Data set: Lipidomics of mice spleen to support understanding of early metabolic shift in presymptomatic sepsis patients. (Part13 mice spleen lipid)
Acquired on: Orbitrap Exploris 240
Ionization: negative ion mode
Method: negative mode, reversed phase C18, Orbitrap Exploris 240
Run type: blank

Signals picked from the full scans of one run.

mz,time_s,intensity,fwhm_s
297.869,32,6.2e4,3
219.845,32,1.0e6,3
257.819,32,3.9e5,2
255.822,32,3.9e5,2
201.802,32,2.2e5,2
390.870,32,1.4e5,3
259.816,32,1.3e5,2
362.875,32,1.2e5,4
223.840,32,1.1e5,7
494.105,32,1.1e5,2
261.892,32,1.1e5,5
492.109,32,9.5e4,3
299.866,32,8.2e4,3
208.936,32,6.8e4,2
263.853,32,6.6e4,3
311.875,32,5.7e4,2
231.932,33,1.7e5,4
222.856,34,1.9e5,3
224.856,34,1.9e5,3
367.906,34,9.2e4,5
504.864,34,6.9e4,6
298.943,34,1.8e6,3
248.960,34,1.4e6,3
316.948,34,1.2e6,3
588.897,34,9.0e5,2
520.910,34,8.8e5,2
452.923,34,8.3e5,3
384.935,34,7.9e5,3
378.918,34,5.3e5,5
656.885,34,4.8e5,2
582.881,34,4.8e5,4
724.872,34,3.3e5,2
650.868,34,3.3e5,3
718.855,34,2.9e5,3
792.860,34,2.1e5,2
786.843,34,1.7e5,3
306.919,34,1.6e5,3
510.881,34,1.6e5,2
578.868,34,1.6e5,3
854.830,34,1.5e5,2
646.856,34,1.4e5,2
238.932,34,1.2e5,4
442.894,34,1.2e5,3
604.872,34,1.0e5,2
922.818,34,9.8e4,2
714.843,34,8.4e4,3
333.938,34,8.4e4,3
782.832,34,7.6e4,3
498.916,34,7.6e4,2
572.852,34,7.5e4,4
300.939,34,7.5e4,2
848.814,34,7.2e4,3
536.884,34,7.0e4,3
308.916,34,6.7e4,3
844.801,34,6.6e4,3
708.826,34,6.6e4,3
802.817,34,6.1e4,3
469.913,34,5.8e4,3
514.893,35,4.9e5,4
446.906,35,3.6e5,5
310.931,35,3.3e5,7
362.941,35,1.5e5,4
397.889,35,1.3e5,5
394.891,35,1.2e5,5
780.826,35,1.1e5,4
284.968,35,9.8e4,3
666.841,35,8.8e4,3
566.903,35,7.5e4,3
598.854,35,7.2e4,5
396.891,35,7.2e4,5
402.885,35,6.7e4,5
231.946,35,6.6e4,3
734.829,35,6.2e4,3
712.838,36,1.1e5,5
254.917,36,5.7e4,5
282.989,36,1.9e5,4
576.864,36,1.9e5,7
644.851,36,1.7e5,6
226.966,36,1.1e5,7
294.953,36,9.9e4,6
368.889,36,5.9e4,7
508.876,37,1.9e5,7
225.008,37,9.3e4,4
358.987,37,7.7e4,3
660.824,37,6.1e4,4
706.822,38,6.5e4,5
447.134,38,6.3e4,3
311.002,38,1.3e5,3
201.113,38,6.2e4,3
357.008,39,2.6e5,3
223.028,39,1.3e5,4
387.000,39,7.6e4,4
242.176,39,7.4e4,3
299.935,39,6.7e4,3
299.026,39,5.7e4,4
281.010,40,3.6e5,4
215.129,40,9.4e4,3
375.932,40,7.8e4,3
229.144,42,6.5e4,3
385.021,42,3.0e5,4
403.946,42,1.5e5,4
297.047,42,1.2e5,4
405.942,42,8.1e4,3
461.019,42,5.8e4,4
431.026,43,1.2e5,5
413.974,43,6.4e4,3
255.770,44,1.1e5,20
253.773,44,7.1e4,24
243.160,44,6.4e4,3
355.028,45,2.6e6,3
373.953,45,1.0e6,3
383.982,45,5.5e5,3
363.924,45,2.9e5,3
371.957,45,8.1e4,4
423.936,45,6.8e4,3
399.036,45,5.7e4,3
257.768,46,6.2e4,21
265.148,46,1.2e5,5
323.884,46,1.0e5,47
293.176,47,2.3e6,3
236.105,47,5.9e5,3
221.155,47,3.4e5,3
409.145,47,2.0e5,3
418.041,47,2.0e5,3
423.133,47,1.0e5,3
428.069,47,8.5e4,3
491.121,47,5.8e4,3
505.045,48,1.1e5,3
361.163,48,1.1e5,3
586.820,48,6.1e4,59
459.040,48,2.6e5,5
371.065,48,8.0e4,4
401.034,49,2.2e5,3
477.965,49,1.6e5,5
249.978,50,4.2e5,3
235.926,50,3.8e5,3
232.764,50,3.2e5,22
487.993,50,2.6e5,4
234.761,50,2.2e5,22
239.949,50,2.1e5,3
230.766,50,2.0e5,15
320.886,50,1.3e5,151
361.889,50,1.0e5,3
205.988,50,8.4e4,4
210.884,50,7.8e4,7
236.759,50,7.6e4,20
241.946,50,6.9e4,4
419.958,50,5.8e4,3
309.174,50,6.4e4,3
461.001,51,8.3e4,3
418.894,52,6.1e4,135
451.967,52,6.0e4,3
429.047,53,2.1e6,4
447.972,53,1.0e6,4
458.001,53,4.9e5,3
437.943,53,3.8e5,4
441.937,53,9.3e4,3
445.976,53,6.8e4,3
473.054,53,6.3e4,3
378.858,53,6.2e4,117
632.817,53,8.5e4,68
310.870,53,8.3e4,104
579.065,57,6.2e4,4
502.859,58,1.6e5,147
533.059,59,1.7e5,7
551.984,59,9.7e4,8
562.012,59,6.8e4,4
233.155,59,1.8e5,4
429.047,60,4.0e5,3
437.943,60,1.2e5,4
439.940,60,9.5e4,3
313.078,60,7.2e4,3
570.846,61,1.3e5,151
434.872,62,1.8e5,141
489.014,64,8.6e4,5
503.066,64,2.0e6,4
521.991,64,9.8e5,4
511.962,64,5.0e5,4
532.019,64,3.9e5,4
515.956,64,1.4e5,3
525.986,64,9.9e4,3
544.998,64,6.6e4,3
547.073,64,5.9e4,3
519.996,64,5.8e4,3
304.914,65,8.8e5,756
228.960,70,1.2e5,149
564.830,70,6.9e4,62
250.145,70,5.7e4,5
607.077,73,1.2e5,6
626.002,73,9.1e4,4
256.955,74,7.1e5,181
369.207,75,6.8e4,3
503.066,80,6.2e4,6
563.032,83,1.2e5,5
581.957,83,6.2e4,5
239.903,83,6.1e4,26
342.051,84,5.8e4,34
573.390,84,1.6e6,5
641.377,84,1.1e5,4
623.954,84,7.7e4,3
703.348,84,7.4e4,5
577.085,85,1.9e6,4
596.009,85,7.4e5,4
585.981,85,5.5e5,4
606.038,85,3.0e5,4
589.975,85,1.6e5,4
645.992,85,6.6e4,3
274.960,85,5.9e4,20
572.384,86,1.1e5,4
322.887,86,8.9e4,159
210.950,88,8.6e5,173
485.337,88,3.8e5,5
271.007,89,6.7e4,176
204.974,92,1.6e5,190
229.874,93,1.4e5,163
295.043,93,5.8e4,41
681.296,94,1.4e5,4
698.287,94,6.0e4,4
313.054,94,5.8e4,40
341.049,94,3.2e5,506
254.957,94,1.0e5,151
681.096,98,6.8e4,5
219.175,99,2.5e5,5
651.104,120,1.2e6,5
659.999,120,4.4e5,5
670.028,120,3.4e5,5
680.057,120,1.1e5,4
697.974,120,7.9e4,5
663.994,121,1.5e5,5
492.108,130,2.1e5,5
454.134,130,1.6e5,4
490.111,130,1.5e5,5
607.059,143,6.6e4,8
754.076,174,8.4e4,4
725.122,175,8.2e5,5
734.018,175,3.8e5,5
744.047,175,3.0e5,5
313.078,175,6.5e4,5
771.993,175,5.8e4,6
416.074,182,3.2e5,5
420.068,182,8.5e4,5
384.161,182,6.3e4,5
206.973,188,5.9e6,3
215.868,188,2.0e6,3
225.897,188,1.7e6,3
239.949,188,1.7e6,3
249.978,188,1.5e6,3
325.184,188,1.5e6,3
235.926,188,1.5e6,3
311.169,188,1.5e6,3
217.866,188,1.4e6,3
207.837,188,1.4e6,3
205.840,188,1.4e6,3
352.853,188,1.4e6,3
229.920,188,1.2e6,3
231.932,188,1.1e6,3
231.918,188,8.1e5,3
339.200,188,7.8e5,3
221.025,188,6.9e5,3
421.226,188,6.5e5,3
482.166,188,6.4e5,4
297.153,188,6.2e5,3
227.894,188,5.7e5,3
241.946,188,5.2e5,3
518.142,188,5.1e5,4
209.834,188,5.0e5,3
502.137,188,4.0e5,6
492.109,188,3.9e5,3
219.892,188,3.8e5,3
221.889,188,3.7e5,3
201.802,188,3.5e5,3
283.856,188,3.2e5,3
307.936,188,3.2e5,3
265.148,188,3.1e5,3
303.939,188,3.0e5,3
205.988,188,2.6e5,5
273.827,188,2.5e5,3
512.166,188,2.4e5,3
297.908,188,2.3e5,3
275.824,188,2.2e5,3
285.853,188,2.1e5,3
263.889,188,2.1e5,4
291.200,188,2.1e5,3
361.889,188,1.9e5,4
219.863,188,1.9e5,3
305.936,188,1.9e5,3
454.135,188,1.8e5,3
313.968,188,1.8e5,3
299.919,188,1.8e5,3
277.184,188,1.8e5,3
293.179,188,1.7e5,3
309.174,188,1.6e5,3
274.960,188,1.5e5,3
367.906,188,1.4e5,5
233.915,188,1.4e5,4
420.841,188,1.3e5,5
496.103,188,1.3e5,3
271.921,188,1.3e5,3
223.886,188,1.2e5,3
305.918,188,1.2e5,3
390.872,188,1.1e5,3
490.111,188,1.0e5,4
339.916,188,1.0e5,3
341.913,188,9.4e4,4
252.927,188,9.2e4,3
353.200,188,8.5e4,3
323.900,188,7.8e4,4
246.965,188,7.6e4,3
616.224,188,7.1e4,3
305.216,188,7.1e4,3
337.205,188,6.9e4,4
419.074,188,6.9e4,5
315.965,188,6.8e4,3
351.941,188,6.8e4,3
486.160,188,6.0e4,3
522.195,188,5.9e4,3
381.858,188,5.9e4,3
522.136,188,1.4e5,4
494.245,190,9.8e4,123
377.273,195,6.2e4,95
689.974,203,1.3e5,3
700.002,203,7.2e4,5
681.078,203,2.2e5,5
799.141,225,7.8e5,5
810.034,225,5.8e5,5
808.037,225,4.8e5,5
846.011,225,9.7e4,3
844.013,225,7.7e4,3
818.065,225,2.6e5,5
729.177,225,1.1e5,3
833.041,225,7.2e4,3
831.044,225,6.1e4,5
444.106,241,2.9e5,5
448.099,242,9.7e4,5
352.854,259,1.5e5,3
212.911,259,6.7e4,5
225.799,259,6.6e4,5
774.021,261,6.0e4,8
755.096,263,1.6e5,8
763.992,263,1.2e5,9
765.990,263,1.3e5,9
776.020,264,6.3e4,5
764.993,265,6.3e4,9
884.053,285,3.7e5,5
803.197,285,9.2e4,6
804.197,285,7.8e4,5
920.030,285,6.9e4,5
873.159,286,4.2e5,5
882.055,286,3.2e5,5
892.084,286,1.7e5,5
239.060,286,8.6e4,5
352.853,306,8.4e4,3
203.087,312,2.4e5,4
203.082,312,9.4e4,4
203.074,312,9.0e4,3
201.071,312,6.7e4,10
352.854,321,8.4e4,3
212.911,321,7.0e4,5
212.911,329,8.2e4,3
352.854,329,7.1e4,3
352.853,343,1.0e5,3
225.798,343,1.0e5,3
212.911,343,9.5e4,5
838.011,343,8.5e4,9
227.796,343,5.8e4,6
829.115,344,7.8e4,10
249.978,355,6.6e5,3
239.949,355,4.0e5,3
225.897,355,3.5e5,3
352.853,355,2.1e5,3
313.968,355,1.6e5,3
205.988,355,1.3e5,4
227.894,355,1.2e5,3
241.947,355,1.2e5,3
242.898,355,1.2e5,123
420.841,355,1.2e5,4
365.884,355,1.0e5,52
361.889,355,9.4e4,3
271.921,355,9.2e4,9
283.856,355,6.1e4,3
550.799,355,6.0e4,4
482.811,355,6.0e4,3
307.935,355,5.8e4,3
293.884,355,5.8e4,5
828.562,365,1.7e5,6
967.104,369,9.8e4,6
958.072,369,2.7e5,7
947.178,369,2.4e5,7
956.074,369,1.9e5,6
968.101,369,1.2e5,6
951.175,369,6.2e4,6
877.215,370,8.0e4,5
239.060,370,5.8e4,6
966.103,371,1.2e5,5
950.177,371,8.5e4,7
753.541,379,7.7e4,8
339.916,383,7.1e4,71
212.911,387,7.2e4,4
278.828,390,5.8e4,55
321.904,393,1.0e5,770
